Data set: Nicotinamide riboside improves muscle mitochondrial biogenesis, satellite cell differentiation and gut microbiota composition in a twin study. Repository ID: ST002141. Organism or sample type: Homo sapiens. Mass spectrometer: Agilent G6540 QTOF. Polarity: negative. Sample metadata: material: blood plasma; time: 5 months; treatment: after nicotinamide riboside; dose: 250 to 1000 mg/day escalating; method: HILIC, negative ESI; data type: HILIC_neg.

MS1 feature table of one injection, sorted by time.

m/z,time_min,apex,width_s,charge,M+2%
558.999,0.08,1.1e3,8,-,-
410.991,0.09,1.1e3,5,-,-
378.998,0.10,1.2e3,12,-,-
655.003,0.10,1.2e3,18,-,-
783.001,0.10,8.3e2,3,-,-
921.008,0.10,8.3e2,20,-,-
626.995,0.12,8.2e2,7,-,-
766.999,0.13,1.0e3,13,-,-
909.000,0.13,8.6e2,12,-,-
740.999,0.14,1.0e3,6,-,-
639.006,0.14,9.3e2,3,-,-
336.990,0.15,1.2e3,16,-,-
602.994,0.15,1.1e3,7,-,-
278.989,0.15,9.6e2,16,-,-
304.994,0.15,9.4e2,5,-,-
983.019,0.15,8.9e2,7,-,-
682.994,0.15,8.9e2,4,-,-
634.995,0.15,8.9e2,9,-,-
841.011,0.16,9.2e2,5,-,-
733.001,0.18,1.1e3,9,-,-
706.993,0.18,1.1e3,5,-,-
608.996,0.18,1.0e3,14,-,-
283.002,0.18,8.4e2,4,-,-
426.993,0.19,1.1e3,17,-,-
230.991,0.20,1.1e3,6,-,-
512.999,0.20,1.0e3,8,-,-
783.006,0.20,9.9e2,13,-,-
260.998,0.20,8.2e2,12,-,-
384.996,0.21,1.1e3,6,-,-
797.007,0.21,9.2e2,12,-,-
362.993,0.21,8.8e2,4,-,-
370.995,0.22,1.2e3,12,-,-
627.004,0.23,1.0e3,9,-,-
853.006,0.23,8.3e2,12,-,-
925.006,0.23,8.3e2,9,-,-
436.989,0.24,1.3e3,4,-,-
526.995,0.24,1.2e3,7,-,-
286.992,0.24,1.0e3,3,-,-
342.991,0.25,1.2e3,19,-,-
544.998,0.25,1.2e3,15,-,-
831.008,0.25,1.1e3,12,-,-
683.006,0.25,1.0e3,10,-,-
638.995,0.25,9.7e2,4,-,-
716.996,0.25,8.9e2,4,-,-
837.004,0.25,8.8e2,18,-,-
861.008,0.25,8.1e2,12,-,-
462.995,0.26,1.1e3,7,-,-
386.993,0.26,1.1e3,8,-,-
725.007,0.26,9.2e2,7,-,-
817.004,0.26,9.0e2,17,-,-
399.002,0.27,1.0e3,4,-,-
119.036,0.27,9.5e2,7,-,-
760.999,0.27,9.3e2,9,-,-
800.999,0.27,9.3e2,6,-,-
604.999,0.28,1.2e3,20,-,-
344.992,0.28,1.2e3,7,-,-
468.999,0.28,1.0e3,6,-,-
522.994,0.28,1.0e3,4,-,-
849.001,0.28,8.2e2,10,-,-
366.991,0.29,1.1e3,6,-,-
288.999,0.29,9.2e2,17,-,-
913.011,0.29,8.3e2,4,-,-
543.000,0.30,1.1e3,4,-,-
428.997,0.30,9.7e2,8,-,-
290.993,0.30,8.7e2,7,-,-
671.008,0.30,8.4e2,4,-,-
640.997,0.31,1.1e3,13,-,-
410.994,0.31,1.0e3,15,-,-
887.010,0.31,8.4e2,20,-,-
757.000,0.31,8.2e2,8,-,-
688.997,0.32,9.8e2,10,-,-
729.003,0.32,9.6e2,15,-,-
889.004,0.32,9.5e2,12,-,-
731.007,0.32,8.8e2,6,-,-
502.993,0.33,1.2e3,9,-,-
1001.010,0.33,8.3e2,8,-,-
726.998,0.34,1.2e3,10,-,-
670.996,0.34,1.1e3,6,-,-
192.989,0.34,9.2e2,4,-,-
599.003,0.34,9.1e2,6,-,-
831.006,0.34,8.5e2,6,-,-
570.993,0.36,1.1e3,6,-,-
259.000,0.36,1.0e3,9,-,-
362.989,0.36,1.0e3,8,-,-
702.996,0.36,9.0e2,8,-,-
648.994,0.37,1.1e3,6,-,-
296.995,0.37,1.0e3,7,-,-
519.000,0.38,1.1e3,9,-,-
386.989,0.38,1.0e3,3,-,-
444.992,0.39,1.0e3,17,-,-
348.999,0.39,9.7e2,6,-,-
442.991,0.39,9.0e2,4,-,-
735.002,0.42,1.0e3,48,-,-
779.004,0.43,9.6e2,56,-,-
370.999,0.44,1.3e3,10,-,-
745.009,0.44,1.3e3,7,-,-
716.999,0.44,1.2e3,9,-,-
855.007,0.44,1.2e3,12,-,-
911.009,0.44,8.1e2,39,-,-
190.994,0.44,8.0e2,11,-,-
442.997,0.45,1.2e3,20,-,-
224.998,0.45,1.2e3,3,-,-
799.006,0.45,1.2e3,28,-,-
706.997,0.45,1.1e3,7,-,-
751.009,0.45,1.1e3,38,-,-
283.000,0.45,1.1e3,6,-,-
254.990,0.45,1.1e3,5,-,-
823.005,0.45,1.1e3,60,-,-
780.997,0.45,1.0e3,7,-,-
757.005,0.46,1.3e3,23,-,-
821.005,0.46,1.2e3,22,-,-
707.005,0.46,1.2e3,47,-,-
731.005,0.46,1.2e3,15,-,-
304.996,0.46,1.2e3,9,-,-
851.012,0.46,1.2e3,13,-,-
1013.004,0.46,1.2e3,12,-,-
272.991,0.46,1.1e3,6,-,-
863.005,0.46,1.1e3,11,-,-
923.015,0.46,1.1e3,7,-,-
889.008,0.46,1.1e3,14,-,-
278.992,0.46,1.1e3,6,-,-
753.008,0.46,1.1e3,15,-,-
771.014,0.46,1.0e3,4,-,-
811.006,0.46,1.0e3,16,-,-
903.014,0.46,9.9e2,4,-,-
248.998,0.46,9.0e2,9,-,-
310.993,0.46,8.9e2,12,-,-
280.989,0.47,1.3e3,10,-,-
697.002,0.47,1.2e3,7,-,-
552.994,0.47,1.2e3,17,-,-
629.003,0.47,1.2e3,26,-,-
611.005,0.47,1.2e3,10,-,-
761.004,0.47,1.2e3,26,-,-
683.005,0.47,1.2e3,7,-,-
827.006,0.47,1.2e3,24,-,-
689.004,0.47,1.1e3,22,-,-
168.990,0.47,1.1e3,6,-,-
733.004,0.47,1.1e3,32,-,-
727.007,0.47,1.1e3,21,-,-
871.014,0.47,1.1e3,6,-,-
252.992,0.47,1.1e3,7,-,-
729.002,0.47,1.0e3,8,-,-
829.007,0.47,1.0e3,14,-,-
741.003,0.47,1.0e3,33,-,-
849.002,0.47,1.0e3,10,-,-
843.003,0.47,1.0e3,9,-,-
809.004,0.47,1.0e3,13,-,-
759.003,0.47,1.0e3,4,-,-
875.005,0.47,9.7e2,18,-,-
939.013,0.47,9.5e2,2,-,-
893.013,0.47,9.4e2,12,-,-
927.007,0.47,9.2e2,10,-,-
901.004,0.47,9.2e2,6,-,-
929.009,0.47,8.3e2,9,-,-
991.011,0.47,8.1e2,11,-,-
965.010,0.47,8.0e2,36,-,-
667.001,0.48,1.2e3,22,-,-
348.992,0.48,1.2e3,5,-,-
801.005,0.48,1.2e3,43,-,-
861.007,0.48,1.0e3,26,-,-
833.003,0.48,1.0e3,22,-,-
841.005,0.48,1.0e3,14,-,-
931.010,0.48,9.8e2,24,-,-
899.012,0.48,9.2e2,9,-,-
957.003,0.48,9.0e2,10,-,-
665.004,0.49,1.2e3,24,-,-
360.995,0.49,1.2e3,32,-,-
652.999,0.49,1.2e3,43,-,-
725.006,0.49,1.1e3,19,-,-
867.010,0.49,1.0e3,14,-,-
941.016,0.49,9.9e2,8,-,-
793.007,0.49,9.8e2,69,-,-
815.006,0.49,9.7e2,13,-,-
887.014,0.49,8.4e2,4,-,-
256.987,0.50,1.3e3,14,-,-
296.998,0.50,1.2e3,9,-,-
246.982,0.50,1.2e3,5,-,-
721.004,0.50,1.1e3,34,-,-
813.007,0.50,1.0e3,27,-,-
857.008,0.50,9.8e2,20,-,-
691.002,0.51,1.3e3,17,-,-
771.005,0.51,1.3e3,24,-,-
610.996,0.51,1.2e3,5,-,-
871.002,0.51,9.0e2,7,-,-
873.011,0.51,8.8e2,10,-,-
282.997,0.51,8.6e2,4,-,-
903.005,0.51,8.3e2,44,-,-
817.008,0.51,8.2e2,23,-,-
304.991,0.52,1.2e3,2,-,-
644.998,0.52,1.1e3,5,-,-
797.005,0.52,1.0e3,18,-,-
995.003,0.52,9.1e2,6,-,-
907.007,0.52,8.6e2,41,-,-
917.012,0.52,8.4e2,24,-,-
398.995,0.53,1.2e3,7,-,-
699.002,0.53,1.2e3,52,-,-
414.992,0.53,1.2e3,2,-,-
919.009,0.53,9.5e2,13,-,-
578.997,0.54,1.2e3,7,-,-
745.004,0.54,1.1e3,9,-,-
